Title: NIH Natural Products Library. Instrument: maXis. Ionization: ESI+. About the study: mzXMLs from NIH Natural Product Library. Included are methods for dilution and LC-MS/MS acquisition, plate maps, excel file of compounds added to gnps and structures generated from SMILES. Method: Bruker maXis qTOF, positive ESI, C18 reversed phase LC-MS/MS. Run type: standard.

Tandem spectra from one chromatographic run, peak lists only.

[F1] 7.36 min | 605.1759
(121.1061,17)
(158.9860,15)
(198.1221,11)
(228.1417,10)
(239.0918,10)
(239.2334,14)
(254.9935,10)
(421.0145,12)
(435.0468,11)
(451.9033,12)
(466.9015,11)
(493.2114,12)
(517.3864,16)
(537.3920,100)
(538.3956,36)
(600.8812,12)
(602.8342,11)
(603.4435,70)

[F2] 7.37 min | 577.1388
(124.9293,35)
(145.0587,39)
(168.9408,42)
(170.9362,43)
(186.9498,46)
(214.8930,36)
(224.8734,33)
(240.9586,100)
(242.9516,69)
(288.1840,40)
(296.2916,34)
(341.1875,33)
(409.1427,76)
(491.3391,43)
(521.1325,43)
(540.3544,41)
(575.2832,38)
(575.3944,70)

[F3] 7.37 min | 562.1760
(109.1056,39)
(129.9892,38)
(133.0844,33)
(169.0842,40)
(283.7113,36)
(285.0874,28)
(293.0426,34)
(294.2397,26)
(310.7531,25)
(409.1060,27)
(427.3063,33)
(463.2617,27)
(464.3590,34)
(494.2551,30)
(517.3276,28)
(559.4218,100)
(560.3839,33)
(560.4189,26)

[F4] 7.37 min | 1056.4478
(537.3925,100)
(538.3962,86)
(539.3947,34)
(540.3958,10)

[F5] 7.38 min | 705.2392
(121.1017,87)
(133.0844,73)
(162.0573,68)
(164.9815,73)
(173.1298,64)
(194.1918,89)
(323.1934,52)
(330.8887,100)
(365.7185,66)
(537.3821,84)
(538.3912,70)
(593.1685,59)
(670.8144,68)
(672.8779,54)
(700.8555,100)
(701.4721,57)
(701.9783,73)
(703.5331,96)

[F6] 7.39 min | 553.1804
(133.0869,38)
(211.2619,35)
(239.1385,32)
(298.3429,30)
(343.1947,35)
(355.0647,49)
(370.2051,29)
(435.2678,30)
(439.3173,41)
(458.1067,34)
(465.2568,37)
(507.3010,39)
(549.6041,44)
(550.6248,100)
(551.3445,29)
(551.3632,35)
(551.3724,28)
(551.6273,79)

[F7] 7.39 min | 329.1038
(98.1212,38)
(116.9302,100)
(120.9246,35)
(132.9423,39)
(140.0029,34)
(141.0004,40)
(152.9492,36)
(162.9323,93)
(167.0359,36)
(168.9836,36)
(172.9940,37)
(180.9465,84)
(182.9406,34)
(184.8823,37)
(186.2215,39)
(240.2817,38)
(273.0397,37)
(324.1536,38)

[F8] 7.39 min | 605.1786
(239.1292,14)
(265.9629,12)
(296.3264,14)
(324.2934,13)
(359.2623,13)
(430.3529,13)
(453.2082,10)
(514.4445,13)
(517.4036,14)
(518.3612,11)
(526.5771,13)
(537.3932,100)
(538.4023,36)
(539.3971,19)
(540.8580,16)
(559.4462,12)
(603.3080,16)
(603.4447,89)

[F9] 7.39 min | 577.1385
(126.0800,37)
(168.9358,66)
(176.1495,34)
(182.9309,35)
(194.0480,35)
(222.9402,34)
(224.9443,35)
(236.0981,44)
(240.9641,100)
(243.9545,43)
(301.2045,39)
(394.1897,34)
(409.1428,75)
(410.1594,37)
(486.2578,34)
(504.4272,36)
(540.3490,36)
(575.3705,33)

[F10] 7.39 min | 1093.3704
(218.9061,6)
(226.9553,7)
(240.9570,25)
(242.9537,20)
(243.9483,6)
(311.8318,7)
(387.2422,6)
(409.1469,25)
(411.1414,19)
(412.1539,10)
(522.1882,6)
(577.2050,9)
(577.3305,100)
(578.3375,22)
(579.3292,57)
(580.3325,24)
(581.3248,10)
(582.3269,8)

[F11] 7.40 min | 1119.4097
(115.0705,6)
(226.9529,8)
(257.2332,7)
(269.9506,7)
(369.0839,7)
(369.2025,6)
(377.1146,10)
(401.9807,6)
(430.1713,7)
(473.0956,8)
(474.0989,6)
(488.1644,7)
(502.8505,8)
(537.3924,100)
(538.3948,33)
(539.3842,11)
(608.3062,7)
(798.9120,6)

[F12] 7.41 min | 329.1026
(134.9412,62)
(136.9421,57)
(159.1272,62)
(164.9355,88)
(180.9485,100)
(182.9399,95)
(190.9391,50)
(194.9226,48)
(202.9592,75)
(208.9814,55)
(222.9741,52)
(226.9832,45)
(231.9941,45)
(234.9781,92)
(268.2271,58)
(274.0672,54)
(326.3220,56)
(327.2179,51)

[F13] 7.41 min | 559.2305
(176.8769,41)
(224.2479,54)
(235.9792,61)
(264.3008,68)
(301.2126,47)
(302.2178,61)
(389.2624,78)
(395.2539,49)
(402.2246,39)
(404.7192,51)
(449.9607,57)
(464.8754,100)
(466.0777,43)
(473.3564,68)
(499.3449,41)
(551.7580,39)
(557.2460,53)
(557.4570,58)

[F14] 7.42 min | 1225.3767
(240.9582,7)
(242.9612,7)
(357.3340,6)
(409.1454,11)
(410.1473,9)
(411.1477,15)
(521.1071,6)
(537.3938,7)
(577.3323,100)
(578.3351,36)
(579.3298,69)
(580.3336,24)
(580.4139,9)
(581.3245,9)
(709.3817,17)
(710.3807,21)
(711.3789,11)
(712.3802,12)

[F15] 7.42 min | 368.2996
(188.9969,21)
(240.1648,90)
(311.3158,48)
(325.3166,83)
(339.7858,52)
(340.8579,100)

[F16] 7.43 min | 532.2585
(105.0042,18)
(115.0228,38)
(117.0173,22)
(119.0162,21)
(119.0867,21)
(134.0646,23)
(141.1332,24)
(143.0162,100)
(147.0868,19)
(148.0588,19)
(197.0148,19)
(226.9230,21)
(246.2229,18)
(301.2253,26)
(344.2686,18)
(482.4123,25)
(496.8214,18)
(520.4207,21)

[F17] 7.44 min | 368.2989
(133.0961,74)
(158.1018,96)
(211.0885,100)
(269.7888,10)
(324.1681,72)
(324.3258,64)
(331.7151,36)
(366.1953,88)

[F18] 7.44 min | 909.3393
(135.0041,61)
(173.1695,70)
(216.9318,85)
(325.1435,65)
(329.1176,68)
(351.1044,70)
(391.1924,59)
(391.3184,56)
(395.1862,64)
(397.1828,71)
(400.2059,61)
(537.3093,73)
(537.3967,100)
(714.3680,53)
(721.0328,58)
(755.3353,76)
(845.5970,61)
(906.8041,59)

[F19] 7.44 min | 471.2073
(116.0511,96)
(172.1208,83)
(278.8785,57)
(317.3706,100)
(320.7020,80)
(347.1587,65)
(362.1806,72)
(469.1717,87)
(469.2875,76)
(469.4477,65)

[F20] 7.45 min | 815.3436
(97.1066,24)
(151.9687,17)
(161.0155,18)
(182.8744,17)
(184.8850,39)
(203.1546,17)
(301.2138,27)
(305.1169,20)
(336.9226,18)
(364.3846,17)
(369.1971,20)
(406.1455,22)
(479.3484,18)
(536.5161,19)
(537.3923,100)
(538.3973,42)
(539.3771,23)
(541.8260,24)

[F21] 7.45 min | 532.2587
(106.9956,19)
(115.0233,25)
(123.0061,21)
(133.9793,21)
(143.0170,100)
(144.0167,23)
(145.0063,22)
(155.0163,19)
(161.0269,34)
(217.1311,22)
(285.0510,18)
(337.1307,15)
(369.2101,21)
(496.8261,15)
(515.3794,21)
(529.3872,15)
(529.4263,24)
(530.3746,15)

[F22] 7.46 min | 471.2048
(116.9290,58)
(117.0538,73)
(148.9343,32)
(172.1114,75)
(177.1097,59)
(247.1982,56)
(250.0665,75)
(257.8368,58)
(259.0943,78)
(316.7999,47)
(337.9717,86)
(351.2199,68)
(436.6931,58)
(441.2634,66)
(466.7003,100)
(469.3311,85)
(469.4001,47)
(469.5035,59)

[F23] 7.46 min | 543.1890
(134.9393,22)
(143.0144,21)
(156.0116,23)
(162.9372,27)
(202.9192,20)
(202.9844,23)
(219.0799,21)
(225.0918,21)
(233.0124,22)
(249.0344,21)
(285.8307,22)
(329.1046,32)
(433.3142,21)
(435.2304,24)
(539.3858,39)
(540.3785,44)
(540.4131,100)
(541.3838,31)

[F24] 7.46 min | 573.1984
(222.9470,51)
(240.9567,100)
(248.3009,60)
(289.8120,14)
(317.1932,38)
(323.1511,40)
(327.7252,26)
(371.1670,37)
(374.1984,44)
(409.1354,29)
(412.9198,34)
(417.4659,39)
(473.3019,27)
(496.2802,41)
(529.2889,22)
(569.5038,57)
(570.4778,34)
(571.3576,64)

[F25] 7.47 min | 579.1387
(170.9415,25)
(186.9435,44)
(209.0717,30)
(240.9557,61)
(242.9603,100)
(282.2803,33)
(393.9882,27)
(407.9482,40)
(409.1531,46)
(411.1286,36)
(413.4336,35)
(559.2908,34)
(576.3589,37)
(576.4102,28)
(576.8786,27)
(577.3003,45)
(577.3362,27)
(577.3690,28)

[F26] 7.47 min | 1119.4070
(172.1180,10)
(216.9124,11)
(228.2170,10)
(249.2081,9)
(253.8132,11)
(282.2722,9)
(346.8250,12)
(377.1223,15)
(468.7836,9)
(471.0917,15)
(471.1212,16)
(473.1037,10)
(495.1414,11)
(537.3931,100)
(538.3951,40)
(539.3872,26)
(540.3887,10)
(579.3204,10)

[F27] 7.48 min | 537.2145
(223.1431,34)
(255.2355,33)
(289.7543,38)
(369.2059,100)
(370.2080,51)
(379.2354,31)
(389.8862,34)
(456.2892,41)
(467.3151,40)
(473.8647,32)
(492.8409,34)
(499.8377,35)
(513.1540,37)
(513.3840,32)
(514.2817,33)
(515.0719,40)
(527.1387,36)
(529.7191,35)

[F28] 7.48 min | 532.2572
(115.0260,23)
(116.0225,23)
(143.0155,100)
(145.0146,22)
(161.0266,27)
(181.0486,19)
(203.1062,22)
(220.1770,20)
(241.1338,21)
(375.4466,24)
(376.8825,27)
(395.0197,22)
(399.7967,21)
(529.0963,23)
(529.3775,38)
(529.4231,20)
(530.3605,54)
(530.3972,24)

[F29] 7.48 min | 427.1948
(149.0799,100)
(184.8876,48)
(203.0126,85)
(203.2169,50)
(258.1884,57)
(267.1813,60)
(311.2925,75)
(334.3189,20)
(362.7335,67)
(387.2577,73)
(400.1310,67)
(401.0472,50)
(410.4562,43)
(417.8480,100)
(425.1087,12)
(425.2688,22)

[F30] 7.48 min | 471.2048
(135.0849,100)
(163.1488,76)
(172.1207,66)
(173.1248,64)
(220.9780,54)
(227.9613,24)
(313.2531,49)
(333.1845,60)
(350.8282,25)
(460.2217,72)
(460.9649,7)
(469.3308,43)
